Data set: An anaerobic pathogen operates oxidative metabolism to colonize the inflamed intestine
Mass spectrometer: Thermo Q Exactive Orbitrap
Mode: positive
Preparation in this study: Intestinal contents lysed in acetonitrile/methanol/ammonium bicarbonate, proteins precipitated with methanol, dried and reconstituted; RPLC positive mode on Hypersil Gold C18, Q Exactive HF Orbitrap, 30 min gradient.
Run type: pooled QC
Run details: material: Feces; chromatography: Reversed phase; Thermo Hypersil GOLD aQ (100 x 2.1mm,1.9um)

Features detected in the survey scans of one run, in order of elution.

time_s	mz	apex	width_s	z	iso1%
518	403.2552	2.2e6	6	-	-
518	234.1489	4.3e5	6	-	-
518	425.2372	4.1e5	6	-	-
520	397.1793	1.1e6	6	-	-
521	521.1486	1.7e6	5	-	-
521	206.0813	4.5e5	6	-	-
521	360.2128	3.9e5	11	-	-
523	558.2957	5.6e5	6	-	-
523	87.0808	3.7e5	8	-	-
524	361.2157	2.3e6	6	1	10
524	453.2341	1.0e6	6	1	20
524	475.2167	5.2e5	6	-	-
524	771.2132	3.3e5	6	-	-
526	433.1130	9.5e5	6	1	23
526	438.2388	4.8e5	6	-	-
527	118.0862	2.0e6	9	-	-
527	224.0377	1.4e6	5	-	-
527	83.0609	6.7e5	8	-	-
527	468.2132	4.4e5	6	1	29
529	232.0969	1.6e6	6	1	13
529	427.1666	1.0e6	5	-	-
529	344.2544	8.4e5	6	1	19
529	500.9247	7.4e5	6	3	89
529	510.2890	4.9e5	4	-	-
529	750.8832	4.2e5	6	2	92
530	207.1592	3.7e5	12	1	13
532	498.2600	6.5e5	4	-	-
533	614.1715	6.6e5	6	1	28
533	771.2129	6.3e5	6	1	39
533	236.1493	5.3e5	6	-	-
533	738.3717	5.0e5	6	-	-
533	207.0653	4.3e5	6	-	-
535	247.1078	3.2e5	6	-	-
535	479.2503	3.1e5	6	-	-
536	83.0609	7.3e5	15	-	-
536	251.1853	4.6e5	12	1	15
536	621.3225	3.9e5	5	-	-
536	600.3430	3.5e5	5	-	-
538	503.1185	1.3e6	5	-	-
538	182.1905	8.5e5	6	-	-
538	80.0498	3.4e5	15	-	-
540	350.2073	4.3e5	5	-	-
541	240.0689	4.9e5	6	-	-
541	207.0653	4.0e5	6	-	-
544	510.6157	1.2e6	8	3	81
544	83.0609	6.6e5	11	-	-
544	584.1611	4.2e5	11	1	29
546	639.3236	1.5e6	18	1	38
546	90.5262	4.9e5	43	-	-
546	344.2543	4.7e5	4	-	-
546	357.0038	4.2e5	4	-	-
546	87.0808	3.9e5	21	-	-
547	239.1390	2.7e6	4	-	-
547	472.7692	2.6e6	6	2	49
547	197.1173	6.5e5	7	-	-
547	385.2196	5.4e5	18	1	21
547	380.2642	5.1e5	6	1	20
547	309.2059	3.7e5	6	-	-
547	500.2761	3.5e5	6	-	-
547	318.1811	3.5e5	4	-	-
547	546.3275	3.4e5	6	-	-
547	267.1339	3.3e5	6	-	-
549	232.0969	2.5e6	7	1	14
549	305.1107	5.2e5	6	-	-
550	643.3082	3.6e5	8	-	-
552	163.1329	1.5e6	6	-	-
552	443.1612	8.5e5	5	-	-
552	146.0601	7.3e5	6	-	-
552	489.9741	3.8e5	6	3	59
552	656.1820	3.4e5	5	-	-
552	80.0498	3.3e5	26	-	-
552	207.0653	3.1e5	6	-	-
553	609.1453	3.7e5	9	1	26
556	118.0862	2.1e6	31	-	-
556	106.0863	4.9e5	57	-	-
556	177.0547	3.9e5	8	1	15
556	554.1504	3.5e5	6	-	-
558	285.0757	1.2e6	6	-	-
558	366.2022	4.5e5	6	1	24
558	626.1717	3.9e5	6	-	-
558	467.2498	3.8e5	6	-	-
559	350.2074	1.4e6	9	-	-
559	516.2495	4.3e5	6	-	-
561	652.0262	6.5e5	6	3	113
561	457.2658	3.6e5	5	1	19
561	87.0808	3.5e5	6	-	-
561	230.1388	3.2e5	6	-	-
562	236.1129	2.2e6	6	1	10
562	629.0107	8.8e5	9	3	72
562	83.0609	7.6e5	31	-	-
562	159.0653	5.6e5	6	-	-
562	90.5262	5.0e5	11	-	-
562	415.2915	3.7e5	6	-	-
564	564.9331	7.8e5	4	-	-
564	378.2385	4.6e5	8	1	23
564	464.2870	3.3e5	6	-	-
564	846.3942	3.1e5	4	2	101
565	336.1917	6.3e5	6	-	-
565	307.1653	3.8e5	6	-	-
567	530.2785	4.7e5	4	1	30
567	602.3297	4.0e5	4	-	-
568	385.2119	2.1e6	4	-	-
568	180.1595	7.2e5	27	1	8
568	242.1388	5.8e5	6	-	-
568	87.0808	3.6e5	12	-	-
570	596.8416	4.3e5	6	-	-
571	366.1547	9.2e5	5	-	-
573	477.2708	2.3e6	13	1	28
573	499.2528	5.6e5	13	1	27
574	134.0812	4.8e5	124	-	-
576	403.1024	1.1e6	6	1	21
576	241.1435	5.6e5	7	1	13
576	151.0754	3.4e5	8	-	-
577	464.1189	3.7e5	5	-	-
579	181.0860	1.1e6	7	-	-
579	118.0862	1.9e6	5	-	-
579	361.1426	4.2e5	5	-	-
581	273.0756	6.0e5	5	1	14
581	80.0498	3.5e5	8	-	-
581	470.2649	3.1e5	4	1	27
582	243.0877	1.9e6	5	1	14
582	465.2344	8.8e5	5	1	26
582	487.2163	5.4e5	5	-	-
582	634.6742	4.0e5	6	3	94
583	234.1490	1.1e6	5	1	17
583	488.2850	6.7e5	5	-	-
583	514.2836	5.2e5	5	1	32
584	435.1560	2.6e6	5	1	23
584	283.1111	1.6e6	5	-	-
584	680.3508	5.0e5	5	2	71
587	118.0861	2.0e6	13	-	-
587	207.1016	4.7e5	6	-	-
587	225.1121	4.6e5	6	-	-
587	260.1492	3.4e5	6	-	-
589	83.0609	8.2e5	11	-	-
589	358.2697	4.4e5	9	-	-
589	87.0808	4.3e5	17	-	-
589	80.0498	4.1e5	21	-	-
592	513.2993	2.4e6	6	1	27
593	536.2898	6.4e5	4	-	-
593	446.1558	3.5e5	6	-	-
595	484.2808	1.7e6	6	1	29
595	457.2331	3.2e5	6	-	-
595	517.2793	3.2e5	7	2	54
596	467.2501	1.2e6	4	-	-
596	489.2321	5.7e5	4	-	-
597	311.1464	2.0e6	6	1	17
597	289.1645	1.9e6	6	1	13
597	306.1910	1.5e6	6	-	-
597	533.8036	8.0e5	4	2	70
597	549.2919	5.5e5	22	1	29
597	507.1135	4.6e5	6	-	-
597	239.1390	3.3e5	6	-	-
599	118.0861	2.0e6	6	-	-
599	459.1284	1.3e6	4	-	-
599	534.0545	9.1e5	6	-	-
599	711.4024	8.2e5	6	-	-
599	520.3110	5.4e5	6	-	-
599	712.0709	4.1e5	6	-	-
599	427.2446	3.7e5	6	-	-
600	206.0812	5.9e5	6	-	-
600	643.8222	4.1e5	4	2	65
602	293.0419	6.2e5	6	-	-
602	445.2335	5.9e5	6	1	26
602	588.3298	5.0e5	7	-	-
603	700.3566	4.9e5	5	1	28
603	401.1819	4.7e5	3	-	-
603	618.8239	4.0e5	5	2	62
605	586.3124	1.3e6	3	3	86
605	493.2732	6.4e5	4	1	26
605	878.9652	3.3e5	3	2	120
605	433.2446	3.1e5	5	1	22
607	901.4121	1.1e6	5	1	50
607	106.0863	5.3e5	43	-	-
607	451.2099	5.0e5	5	2	54
608	83.0609	8.2e5	6	-	-
608	895.9495	6.7e5	4	2	96
608	923.3940	3.4e5	5	-	-
608	90.5262	5.5e5	45	-	-
608	370.2223	5.3e5	4	-	-
608	87.0808	4.1e5	22	-	-
610	608.8247	7.0e5	4	2	57
610	489.1392	4.0e5	5	-	-
611	549.3206	2.0e6	5	1	28
611	689.3726	5.6e5	4	3	120
611	603.3389	3.8e5	5	1	34
613	83.0609	8.9e5	9	-	-
614	437.1707	7.1e5	4	1	32
615	396.1713	1.5e6	4	-	-
615	702.8854	3.4e5	3	2	88
615	556.6421	3.3e5	3	3	98
616	519.1135	1.4e6	4	1	28
616	90.5262	5.8e5	14	-	-
616	435.1649	4.4e5	5	1	21
616	352.1502	3.9e5	6	-	-
617	324.2169	9.9e5	5	1	21
617	609.2512	5.9e5	5	-	-
617	98.5122	3.9e5	44	-	-
618	80.0498	3.7e5	36	-	-
618	350.7249	3.1e5	5	-	-
620	83.0609	7.9e5	9	-	-
620	358.2699	3.7e5	5	-	-
620	656.1821	3.4e5	8	1	35
621	616.8191	8.2e5	6	2	70
621	519.3102	3.5e5	4	-	-
623	118.0862	2.1e6	14	-	-
623	659.3691	8.9e5	9	-	-
623	229.1436	4.2e5	6	-	-
623	211.1329	4.1e5	6	-	-
624	610.9202	7.0e5	4	-	-
624	1017.5286	5.7e5	4	-	-
624	87.0808	3.9e5	12	-	-
626	763.6489	1.0e6	5	-	-
626	763.4002	9.8e5	5	2	68
626	763.1478	6.2e5	5	-	-
626	516.2991	5.4e5	5	-	-
626	1017.8631	4.6e5	5	-	-
628	858.0998	6.0e5	3	-	-
629	471.2814	5.6e5	5	1	24
629	477.2708	3.9e5	8	1	25
631	642.2768	1.5e6	6	1	37
631	87.0808	4.2e5	6	-	-
631	672.3673	3.8e5	4	-	-
632	118.0862	2.1e6	19	-	-
632	642.8691	1.6e6	6	2	68
632	245.1384	1.3e6	6	-	-
632	171.1492	1.1e6	6	1	10
632	83.0608	8.3e5	8	-	-
632	349.1790	7.5e5	4	-	-
632	209.1173	6.5e5	6	-	-
632	368.0434	6.3e5	6	-	-
632	626.1717	5.8e5	6	1	25
632	169.0860	5.6e5	6	-	-
632	290.1962	5.1e5	6	-	-
632	372.9987	4.2e5	4	-	-
632	181.1223	4.0e5	6	-	-
632	81.5210	4.0e5	9	-	-
634	548.3443	6.0e5	4	-	-
634	736.8752	3.3e5	6	-	-
635	271.0601	2.3e6	6	1	15
635	788.4302	1.0e6	9	1	46
637	611.2667	1.1e6	6	1	30
637	106.0863	5.1e5	14	-	-
637	733.9053	4.6e5	5	2	100
637	425.1871	4.0e5	6	-	-
637	511.2542	3.6e5	9	1	35
638	260.1492	1.6e6	6	-	-
638	532.2941	6.5e5	5	1	28
638	545.3187	4.8e5	6	-	-
640	596.1609	3.2e5	8	-	-
641	475.1236	3.1e5	6	-	-
643	349.1791	1.6e6	6	-	-
643	83.0609	8.6e5	12	-	-
643	255.0652	8.5e5	6	-	-
643	219.1163	6.4e5	6	-	-
643	371.1611	6.3e5	6	-	-
643	362.2535	3.9e5	8	-	-
644	486.3212	5.5e5	4	-	-
647	87.0808	4.5e5	14	-	-
647	80.0498	3.8e5	10	1	10
647	561.3097	3.1e5	4	2	76
648	724.3731	2.3e6	4	2	50
648	724.1224	1.6e6	4	2	125
648	965.1607	1.4e6	4	3	148
648	325.1505	9.7e5	5	1	12
648	740.9051	8.7e5	4	-	-
648	83.0609	8.6e5	9	-	-
648	740.4037	5.5e5	4	1	37
648	205.0707	4.4e5	5	-	-
648	689.3738	3.4e5	4	2	57
648	740.6546	9.0e5	5	2	50
648	443.2176	7.1e5	5	1	29
648	664.8276	6.5e5	4	2	68
648	98.5122	3.9e5	57	-	-
651	651.3600	1.3e6	12	1	38
651	273.1807	4.0e5	4	-	-
652	695.3783	6.8e5	6	-	-
654	381.1806	5.1e5	6	-	-
655	260.1493	9.9e5	6	1	13
655	265.1046	5.7e5	6	-	-
655	225.1122	5.3e5	6	-	-
655	207.1016	3.9e5	6	-	-
655	791.9742	3.4e5	5	-	-
657	362.2535	5.0e5	18	1	18
660	613.2826	8.7e5	5	1	28
661	319.1651	1.4e6	5	-	-
663	118.0862	2.4e6	28	-	-
663	83.0608	1.1e6	11	-	-
663	90.5262	6.2e5	27	-	-
663	80.0498	5.0e5	23	-	-
663	300.1230	3.9e5	7	-	-
663	354.1908	3.7e5	7	-	-
663	158.0030	3.2e5	534	-	-
665	85.0846	7.6e5	32	-	-
665	218.2115	7.4e5	6	-	-
665	106.0863	6.7e5	48	-	-
665	87.0808	6.2e5	20	-	-
665	367.2089	3.8e5	7	-	-
665	293.0208	3.7e5	4	-	-
665	392.1911	3.5e5	4	-	-
666	262.1649	1.4e6	6	-	-
666	267.1203	4.9e5	8	-	-
666	76.0394	4.7e5	64	-	-
666	227.1277	4.5e5	7	-	-
666	514.2832	4.2e5	9	-	-
666	309.2057	4.1e5	9	-	-
666	496.2722	3.2e5	4	-	-
668	531.3098	2.7e6	4	1	32
668	616.2221	1.6e6	6	1	30
668	594.2402	1.3e6	4	-	-
668	628.2933	1.0e6	4	-	-
669	317.1495	7.7e5	4	-	-
669	606.3171	6.8e5	7	1	35
669	520.2765	3.2e5	6	-	-
671	433.1734	7.7e5	4	-	-
672	489.3072	1.0e6	11	1	27
674	260.1493	1.4e6	6	1	13
674	216.1596	7.6e5	6	-	-
674	198.1490	5.9e5	6	-	-
675	349.2584	1.2e6	5	1	18
675	434.1808	8.9e5	6	-	-
675	371.2405	5.4e5	5	-	-
677	287.0550	1.1e6	5	-	-
677	613.2828	8.5e5	6	-	-
678	648.8574	3.6e5	4	-	-
678	623.3626	3.4e5	6	2	58
678	630.0224	3.3e5	9	3	116
680	87.0808	4.4e5	9	-	-
681	533.3258	8.4e5	6	1	33
681	643.2930	8.4e5	5	-	-
681	363.2376	4.1e5	5	-	-
683	664.8277	1.5e6	6	-	-
683	991.9562	1.4e6	5	-	-
683	486.3218	5.4e5	6	1	27
683	450.2236	3.2e5	6	1	30
684	777.3739	3.8e5	4	-	-
686	463.1837	2.7e6	6	1	28
686	118.0861	2.3e6	20	-	-
686	740.4298	1.2e6	6	2	67
686	87.0808	5.3e5	11	1	7
686	318.1700	3.2e5	6	-	-
687	747.2518	3.3e5	5	-	-
689	319.1651	1.2e6	6	-	-
689	307.0576	7.6e5	5	1	18
689	611.2669	7.2e5	5	1	35
691	87.0808	4.5e5	5	-	-
694	475.1235	8.0e5	5	-	-
694	468.3068	4.0e5	5	-	-
694	349.2583	2.5e6	5	-	-
694	83.0609	1.2e6	31	-	-
695	596.2558	2.7e6	6	1	29
695	927.9330	1.5e6	6	2	94
695	516.2991	9.7e5	7	1	32
695	153.3175	6.8e5	8	-	-
695	613.2232	6.4e5	8	-	-
695	544.2996	5.9e5	6	-	-
695	440.2492	3.7e5	7	-	-
695	544.0493	3.7e5	4	-	-
695	609.4570	3.5e5	5	-	-
695	910.9056	3.2e5	6	2	133
695	70.0881	3.1e5	6	-	-
697	618.2377	2.7e6	10	1	34
697	944.9591	1.6e6	6	2	83
697	919.4198	1.3e6	6	2	118
697	632.7847	7.6e5	6	2	45
697	70.0324	5.6e5	6	-	-
697	651.2292	4.3e5	8	1	46
697	621.7962	4.1e5	6	2	65
697	515.3152	4.0e5	8	1	33
697	635.2651	3.5e5	10	1	41
697	936.4461	3.2e5	6	2	139
699	480.2778	1.8e6	8	1	28
699	462.2672	6.8e5	8	1	35
699	546.3102	3.5e5	8	1	34
700	403.1023	1.3e6	6	-	-
700	825.5077	1.1e6	6	-	-
700	234.2064	4.7e5	6	-	-
701	627.5373	1.9e6	5	-	-
701	321.1809	1.8e6	5	1	20
701	784.1695	1.5e6	5	2	55
701	523.1159	1.0e6	5	3	54
701	627.9386	8.9e5	5	-	-
701	522.9488	8.7e5	5	2	64
701	783.9189	7.9e5	5	2	140
705	309.0870	1.8e6	6	1	17
705	118.0862	2.3e6	9	-	-
705	599.5200	4.7e5	4	-	-
708	362.2173	8.1e5	5	-	-
708	232.0970	6.5e5	5	1	13
708	585.3973	5.9e5	4	1	32
711	945.5055	6.0e5	5	1	55
711	118.0862	2.3e6	5	-	-
711	617.3660	3.7e5	5	-	-
711	354.1370	3.5e5	5	-	-
713	538.2813	1.4e6	5	1	28
713	591.3182	1.3e6	6	1	35
713	498.2886	1.1e6	5	1	29
713	336.2380	9.7e5	5	-	-
713	319.2116	8.6e5	5	-	-
713	462.2673	6.0e5	5	1	30
